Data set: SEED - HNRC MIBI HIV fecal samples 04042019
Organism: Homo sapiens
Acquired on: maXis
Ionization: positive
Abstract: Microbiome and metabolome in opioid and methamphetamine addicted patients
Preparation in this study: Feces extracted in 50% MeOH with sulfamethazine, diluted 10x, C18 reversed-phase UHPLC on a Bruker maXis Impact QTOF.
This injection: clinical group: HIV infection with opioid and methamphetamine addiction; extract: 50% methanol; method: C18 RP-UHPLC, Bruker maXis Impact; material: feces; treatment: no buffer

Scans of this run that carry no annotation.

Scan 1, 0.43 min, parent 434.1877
• 434.188 100
• 169.095 78
• 201.067 32
• 392.177 25
• 323.156 24
• 127.084 23
• 306.128 14
• 374.166 13
• 240.170 13
• 272.142 12
• 183.110 12
• 129.099 11
• 166.085 10
• 221.127 9
• 215.098 9
• 416.167 9
• 417.160 9
• 218.096 8
• 136.073 8
• 116.067 8
• 139.083 8
• 159.056 8
• 432.092 8
• 112.073 7
• 248.098 7
• 112.037 7
• 304.114 7
• 393.184 7

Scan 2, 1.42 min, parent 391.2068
• 230.136 100
• 355.186 50
• 307.164 40
• 212.126 20
• 164.101 19
• 231.140 19
• 242.106 11
• 116.068 10
• 120.080 10
• 86.094 7
• 132.078 7
• 128.104 7
• 373.192 6
• 96.042 6
• 98.056 6
• 130.063 5
• 129.100 5
• 172.072 5

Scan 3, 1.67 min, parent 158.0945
• 143.071 100
• 158.094 15
• 115.052 12
• 142.062 10
• 130.063 9
• 144.074 7
• 116.059 6
• 117.056 6
• 156.078 5
• 118.063 3
• 129.066 3
• 141.071 3
• 128.057 2
• 107.048 2

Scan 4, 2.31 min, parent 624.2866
• 622.029 100
• 540.005 11
• 477.989 5
• 558.015 4

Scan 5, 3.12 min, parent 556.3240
• 556.323 100
• 513.318 56
• 114.100 23
• 514.321 21
• 131.127 21
• 496.293 19
• 403.099 14
• 522.265 13
• 381.182 9
• 383.195 7
• 471.297 7
• 523.272 6
• 479.266 6
• 539.314 6
• 115.082 6
• 478.279 5
• 225.087 5
• 182.082 4
• 365.194 4
• 497.268 4
• 480.261 4
• 409.184 4
• 382.180 4
• 86.094 4
• 554.298 4
• 168.075 3
• 215.137 3
• 72.078 3

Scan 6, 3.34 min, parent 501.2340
• 177.052 100
• 324.226 55
• 501.237 42
• 234.110 39
• 483.245 28
• 327.120 27
• 157.107 25
• 145.026 24
• 178.057 19
• 285.113 17
• 345.134 12
• 235.112 10
• 325.229 10
• 465.205 9
• 98.059 9
• 250.142 8
• 307.198 7
• 371.109 7
• 86.094 6
• 110.069 6
• 328.126 6
• 115.085 5
• 203.070 5
• 137.059 5
• 117.034 4
• 114.100 4
• 295.098 4
• 206.111 4

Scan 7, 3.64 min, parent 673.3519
• 673.351 100
• 615.309 37
• 487.268 16
• 616.313 13
• 617.314 5
• 488.272 4
• 209.070 3
• 301.167 2
• 618.317 2
• 489.279 1
• 210.075 1

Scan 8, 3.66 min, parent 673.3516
• 673.350 100
• 615.310 41
• 487.266 19
• 616.311 14
• 488.266 7
• 209.068 6
• 617.313 4
• 643.339 3
• 301.166 2
• 618.314 2
• 210.072 1
• 377.156 1
• 126.092 1
• 489.273 1
• 180.100 1
• 439.264 1
• 644.345 1
• 319.122 1
• 671.336 1
• 570.269 1
• 151.027 1
• 302.165 1
• 443.271 1
• 404.229 1

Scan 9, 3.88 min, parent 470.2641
• 345.179 100
• 470.263 47
• 346.185 25
• 166.085 20
• 344.167 14
• 156.076 14
• 126.090 12
• 180.101 10
• 178.085 9
• 110.069 8
• 347.188 7
• 286.165 7
• 285.156 6
• 468.309 6
• 303.170 5
• 129.097 5
• 152.066 4
• 86.093 4
• 146.099 4
• 181.106 4
• 167.086 3
• 150.089 3
• 198.108 3
• 329.146 3
• 83.083 3
• 366.041 3
• 215.112 3
• 269.082 3

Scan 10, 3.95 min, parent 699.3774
• 699.375 100
• 696.364 11
• 481.256 8
• 305.151 7
• 437.231 7
• 180.099 7
• 696.879 6
• 133.082 5
• 89.056 5
• 697.362 4
• 525.294 4
• 261.135 4
• 136.074 4
• 87.044 3
• 697.871 3
• 349.186 3
• 116.068 3
• 554.312 3
• 177.112 3

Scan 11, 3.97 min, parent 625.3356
• 622.028 100
• 623.033 24
• 540.005 10
• 477.989 4
• 558.019 4
• 393.970 3
• 475.990 2
• 455.986 2
• 541.008 2

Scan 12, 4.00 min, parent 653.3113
• 273.220 100
• 412.320 77
• 443.314 73
• 463.269 37
• 135.078 31
• 413.323 26
• 472.342 26
• 444.318 25
• 481.280 21
• 274.221 20
• 383.293 16
• 395.293 16
• 250.156 12
• 180.099 12
• 197.089 11
• 147.078 11
• 464.264 11
• 214.116 10
• 653.319 10
• 396.293 8
• 473.343 8
• 161.129 7
• 255.210 7
• 268.110 7
• 622.265 7
• 414.331 7
• 149.095 6
• 467.267 6

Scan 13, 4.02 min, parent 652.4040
• 273.219 100
• 412.321 80
• 443.314 62
• 135.078 32
• 467.266 29
• 444.321 29
• 463.272 28
• 413.325 22
• 274.222 20
• 187.089 17
• 385.155 16
• 464.273 15
• 357.159 14
• 197.089 14
• 481.281 12
• 161.131 12
• 255.209 12
• 396.300 12
• 268.110 11
• 383.288 11
• 622.271 10
• 472.347 10
• 252.175 10
• 395.296 10
• 180.104 9
• 147.079 9
• 149.094 8
• 250.101 8

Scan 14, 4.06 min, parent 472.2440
• 180.100 100
• 347.157 17
• 303.171 16
• 168.062 12
• 181.103 12
• 304.173 5
• 348.162 5
• 168.103 4
• 246.069 4
• 349.100 3
• 470.225 3
• 346.144 3
• 169.071 3
• 344.181 3
• 166.084 2

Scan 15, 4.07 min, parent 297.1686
• 285.157 100
• 211.120 56
• 164.069 51
• 271.141 40
• 126.090 38
• 136.073 36
• 225.137 27
• 283.139 23
• 110.057 22
• 83.083 22
• 270.136 19
• 124.074 18
• 125.081 15
• 269.131 14
• 180.102 12
• 286.160 10
• 212.126 10
• 284.147 10
• 239.152 9
• 226.146 8
• 106.063 8
• 279.154 8
• 166.087 7
• 108.079 7
• 121.081 7
• 213.132 6
• 272.144 6
• 165.075 6

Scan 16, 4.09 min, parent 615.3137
• 615.314 100
• 365.146 75
• 613.299 43
• 490.230 40
• 366.152 38
• 491.237 33
• 492.244 23
• 202.082 20
• 313.151 19
• 325.150 17
• 367.161 14
• 315.165 9
• 327.166 8
• 321.154 7
• 190.082 7
• 493.247 6
• 322.161 5
• 446.237 5
• 146.055 4
• 344.168 4
• 148.069 4
• 571.325 4
• 314.155 4
• 368.163 4
• 572.324 4
• 343.167 3
• 180.100 3
• 374.218 3

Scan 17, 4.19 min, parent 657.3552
• 657.356 100
• 487.268 30
• 655.342 15
• 488.269 12
• 301.163 6
• 129.098 5
• 250.158 5
• 181.105 5
• 361.163 4
• 110.068 4
• 562.256 4
• 193.077 3
• 98.003 3
• 303.166 3
• 362.107 3
• 213.083 3

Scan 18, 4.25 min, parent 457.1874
• 180.100 100
• 181.103 14
• 443.057 14
• 98.004 11
• 219.043 10
• 425.050 6
• 237.055 5
• 224.056 4
• 331.129 4
• 444.058 4
• 349.141 3
• 140.048 3
• 255.063 3
• 206.044 3
• 163.086 3
• 201.129 3
• 109.102 3
• 131.082 3
• 138.088 3
• 117.068 3
• 130.050 2
• 207.133 2
• 173.130 2

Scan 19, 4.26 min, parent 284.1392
• 98.004 100
• 116.015 87
• 159.021 34
• 91.052 31
• 131.083 19
• 99.012 17
• 117.067 15
• 127.047 15
• 99.053 10
• 129.068 9
• 120.077 7
• 101.068 7
• 84.043 7
• 118.070 6
• 143.082 6
• 247.113 5
• 117.017 5
• 128.062 5
• 163.061 5
• 92.059 4
• 113.071 4
• 115.054 4
• 188.055 4
• 250.160 4
• 114.073 3
• 105.067 3
• 157.097 3
• 158.094 3

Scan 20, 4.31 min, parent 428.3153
• 428.315 100
• 180.100 10
• 161.133 6
• 100.073 5
• 189.127 4
• 397.312 4
• 83.081 4
• 147.114 3
• 151.117 3
• 412.320 3
• 145.100 3
• 202.106 3

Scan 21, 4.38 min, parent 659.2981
• 659.299 100
• 602.280 89
• 603.280 30
• 628.254 20
• 629.261 9
• 604.280 7
• 442.156 6
• 558.285 6
• 559.294 3
• 487.272 3
• 630.258 3
• 544.291 2
• 138.053 2
• 605.264 2
• 488.262 2
• 656.157 2

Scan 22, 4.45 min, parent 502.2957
• 382.345 100
• 502.295 61
• 383.348 32
• 384.352 4

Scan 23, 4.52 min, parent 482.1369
• 382.345 100
• 464.126 75
• 301.129 74
• 482.136 49
• 215.056 42
• 214.048 40
• 319.140 34
• 466.124 25
• 383.350 20
• 465.130 19
• 302.134 18
• 300.118 14
• 378.056 13
• 233.066 13
• 342.075 13
• 428.155 9
• 360.038 8
• 396.062 8
• 213.038 7
• 318.132 7
• 320.139 7
• 465.249 7
• 232.057 6
• 184.070 6
• 447.244 6
• 360.089 5
• 379.056 5
• 467.122 5

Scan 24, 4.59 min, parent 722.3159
• 536.231 100
• 492.241 79
• 187.088 51
• 475.217 48
• 537.235 35
• 493.244 30
• 421.223 21
• 169.077 21
• 98.003 14
• 252.174 12
• 156.047 12
• 538.232 10
• 476.218 10
• 378.218 8
• 188.090 8
• 332.147 8
• 349.172 7
• 390.215 7
• 448.253 7
• 138.035 7
• 422.227 6
• 431.229 6
• 189.083 5
• 375.151 5
• 494.242 5
• 477.221 5
• 518.223 5
• 705.291 4

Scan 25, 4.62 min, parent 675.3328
• 588.263 100
• 675.332 94
• 589.266 38
• 266.147 30
• 196.105 24
• 100.074 21
• 590.269 12
• 473.251 11
• 349.171 9
• 393.162 9
• 447.270 7
• 153.064 7
• 151.084 7
• 169.094 6
• 250.155 5
• 474.259 5
• 139.084 5
• 197.111 4
• 544.272 4
• 293.106 4
• 267.150 4
• 171.111 3
• 560.321 3
• 448.279 3
• 179.080 3
• 591.267 3
• 153.101 3
• 491.266 2

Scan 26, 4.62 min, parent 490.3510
• 430.331 100
• 490.351 60
• 273.220 46
• 431.335 34
• 383.293 29
• 412.319 24
• 472.340 16
• 255.209 14
• 161.131 11
• 413.322 10
• 274.223 9
• 384.295 9
• 473.346 5
• 432.338 4
• 165.087 4
• 401.303 3
• 164.105 3
• 121.062 2
• 161.096 2
• 256.216 2

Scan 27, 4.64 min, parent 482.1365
• 464.126 100
• 482.135 63
• 214.048 55
• 378.053 49
• 396.064 35
• 466.123 34
• 360.042 32
• 465.130 27
• 215.055 18
• 202.049 17
• 380.052 14
• 362.041 12
• 379.056 12
• 398.063 11
• 342.076 10
• 361.047 9
• 397.066 8
• 184.038 5
• 360.086 5
• 467.126 5
• 232.058 5
• 233.065 4
• 446.118 4
• 462.107 4
• 428.148 3
• 381.053 3
• 158.997 3
• 318.132 3

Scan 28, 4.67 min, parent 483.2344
• 483.234 100
• 464.125 41
• 465.224 34
• 214.047 19
• 378.054 15
• 466.126 14
• 396.064 14
• 466.230 12
• 202.049 10
• 360.043 10
• 465.131 8
• 215.056 8
• 380.052 7
• 467.230 6
• 467.123 6
• 362.036 6
• 379.055 5
• 342.078 4
• 397.067 4
• 232.057 4
• 348.253 4
• 158.999 4
• 233.063 3
• 359.147 3
• 398.054 3
• 360.162 3
• 395.175 3
• 81.067 3

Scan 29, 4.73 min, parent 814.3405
• 814.340 100
• 756.298 25
• 757.302 9
• 628.257 9
• 758.301 4
• 629.261 3
• 641.288 3
• 442.160 2
• 642.293 1
• 759.293 1
• 812.322 1
• 630.253 1
• 209.072 1
• 443.161 1

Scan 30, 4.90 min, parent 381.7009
• 140.050 100
• 171.092 36
• 127.049 22
• 131.083 15
• 214.115 11
• 100.075 11
• 143.084 10
• 117.067 7
• 141.054 7
• 361.188 7
• 129.026 6
• 197.088 6
• 70.995 6
• 91.052 6
• 142.044 6
• 278.152 5
• 98.002 4
• 116.014 4
• 93.069 3
• 142.075 3

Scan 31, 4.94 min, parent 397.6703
• 98.004 100
• 155.024 36
• 138.036 21
• 198.085 19
• 268.107 19
• 252.174 14
• 195.057 14
• 213.066 14
• 171.074 13
• 169.077 12
• 156.045 11
• 250.101 11
• 127.047 10
• 117.067 8
• 131.083 7
• 187.089 7
• 99.007 7
• 145.100 6
• 143.083 6
• 188.100 5
• 91.051 5
• 386.153 5
• 157.098 5
• 140.052 4
• 229.129 4
• 116.011 4
• 105.068 4
• 100.000 4

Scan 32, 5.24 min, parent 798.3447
• 798.345 100
• 628.257 21
• 796.328 10
• 629.261 8
• 442.153 4
• 630.256 3
• 443.160 2
• 584.273 1
• 683.325 1
• 361.171 1
• 631.251 1
• 585.266 1
• 519.203 1
• 127.050 1
• 624.279 1

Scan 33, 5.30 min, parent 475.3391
• 475.338 100
• 431.245 15
• 449.258 9
• 395.220 9
• 413.239 8
• 473.302 4
• 414.242 4
• 396.235 4
• 467.265 4
• 376.037 3
• 462.107 3
• 394.046 3
• 126.085 2
• 472.299 2
• 161.131 2
• 452.224 2

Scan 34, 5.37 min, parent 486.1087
• 486.108 100
• 400.035 9
• 442.118 5
• 443.128 2
• 402.034 2
• 444.122 2
• 390.027 1
• 401.038 1
• 378.055 1
• 445.124 1

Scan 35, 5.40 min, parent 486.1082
• 486.108 100
• 442.124 9
• 105.070 7
• 400.033 7
• 205.160 6
• 109.098 5

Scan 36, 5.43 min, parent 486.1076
• 486.108 100
• 442.118 7
• 384.039 7
• 444.116 2
• 443.124 2
• 386.040 1
• 385.042 1
• 362.058 1
• 392.037 1
• 471.306 1
• 374.024 1
• 344.048 1
• 446.119 1
• 126.021 1
• 364.053 1
• 262.079 1
• 464.131 1
• 356.019 1
• 318.066 1

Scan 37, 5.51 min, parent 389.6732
• 98.004 100
• 140.051 100
• 197.073 62
• 171.093 36
• 252.113 26
• 141.055 11
• 252.172 10
• 131.083 10
• 341.161 10
• 198.080 9
• 355.261 7
• 145.094 6
• 99.005 6
• 91.053 5
• 117.067 5
• 99.999 5
• 172.094 5
• 142.049 4
• 127.047 4
• 119.084 4
• 253.180 4
• 159.116 4
• 337.248 4
• 361.191 4
• 70.994 4
• 188.104 3
• 253.117 3
• 116.014 3

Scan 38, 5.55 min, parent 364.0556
• 344.048 100
• 362.057 66
• 364.053 49
• 346.044 41
• 345.049 29
• 316.053 20
• 249.033 7
• 273.032 6
• 347.050 5
• 276.022 5

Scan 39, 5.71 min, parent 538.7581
• 98.004 100
• 252.174 28
• 361.190 17
• 140.049 16
• 171.091 15
• 378.214 15
• 473.251 10
• 197.072 8
• 99.007 8
• 389.180 7
• 388.228 7
• 362.191 6
• 100.002 6
• 131.083 6
• 253.170 6
• 379.223 6
• 142.934 5
• 157.104 5
• 268.093 5
• 349.173 4

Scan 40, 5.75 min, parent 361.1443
• 140.051 100
• 98.004 43
• 171.093 13
• 117.068 11
• 252.170 10
• 91.052 9
• 131.083 9
• 197.072 7
• 141.053 7
• 142.047 6
• 332.146 4
• 141.029 3
• 243.074 3
• 70.993 3
• 120.078 3
• 129.070 2
• 186.089 2
• 253.178 2
• 167.085 2
• 250.161 2
• 115.026 2

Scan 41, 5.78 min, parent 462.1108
• 444.099 100
• 344.046 73
• 462.110 67
• 446.103 56
• 362.058 43
• 346.048 31
• 445.103 29
• 345.051 18
• 360.043 15
• 447.109 10
• 364.062 9
• 363.062 7
• 143.004 7
• 448.108 5
• 347.041 4
• 83.049 2
• 361.040 2
• 378.053 2

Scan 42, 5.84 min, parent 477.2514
• 449.258 100
• 431.247 99
• 413.233 36
• 450.262 28
• 432.248 26
• 395.223 21
• 344.046 19
• 430.119 14
• 414.239 12
• 396.224 10
• 467.269 8
• 165.089 7
• 432.109 7
• 433.248 6
• 450.129 6
• 149.092 5
• 451.266 4
• 448.133 4
• 346.045 4
• 474.327 4
• 453.252 4
• 475.305 3
• 137.130 3
• 335.278 3

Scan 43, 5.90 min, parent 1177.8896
• 357.277 100
• 358.281 26
• 375.288 17
• 785.593 12
• 786.596 6
• 339.267 6
• 376.291 4
• 359.284 3
• 767.582 2

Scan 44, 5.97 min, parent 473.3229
• 473.323 100
• 471.305 19
• 471.116 3

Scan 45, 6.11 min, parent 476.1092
• 473.114 100
• 474.117 27
• 344.047 10
• 262.083 9
• 387.041 7
• 392.038 5
• 362.062 5
• 429.123 5
• 390.026 5
• 374.022 5
• 397.031 3
• 410.011 3
• 421.991 3
• 273.129 3

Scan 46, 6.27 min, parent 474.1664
• 456.155 100
• 370.085 68
• 388.094 68
• 474.167 60
• 169.040 42
• 458.154 32
• 457.158 31
• 372.081 28
• 390.092 19
• 371.085 16
• 214.047 14
• 171.037 10
• 389.098 10
• 472.109 8
• 141.006 7
• 459.156 7
• 215.056 5
• 344.050 5
• 460.132 5
• 143.005 4
• 391.082 4
• 471.114 4
• 341.047 3
• 202.047 3
• 170.051 3
• 373.082 3
• 362.065 3
• 109.099 3

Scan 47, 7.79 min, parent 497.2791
• 497.279 100
• 441.211 29
• 442.215 8

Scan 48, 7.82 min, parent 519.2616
• 519.260 100
• 307.110 11
• 363.171 9
• 364.184 4
• 128.949 4
• 251.039 3

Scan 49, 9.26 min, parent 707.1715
• 707.170 100
• 357.066 3
• 284.811 3
• 285.007 3
• 356.077 2
• 583.226 2
• 82.943 2
• 269.995 2
• 346.798 2

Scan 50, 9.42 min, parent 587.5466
• 587.547 100
• 184.887 5
• 80.947 3
• 558.024 3

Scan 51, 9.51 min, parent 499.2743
• 499.274 100
• 184.886 13
• 284.811 7
• 497.282 5
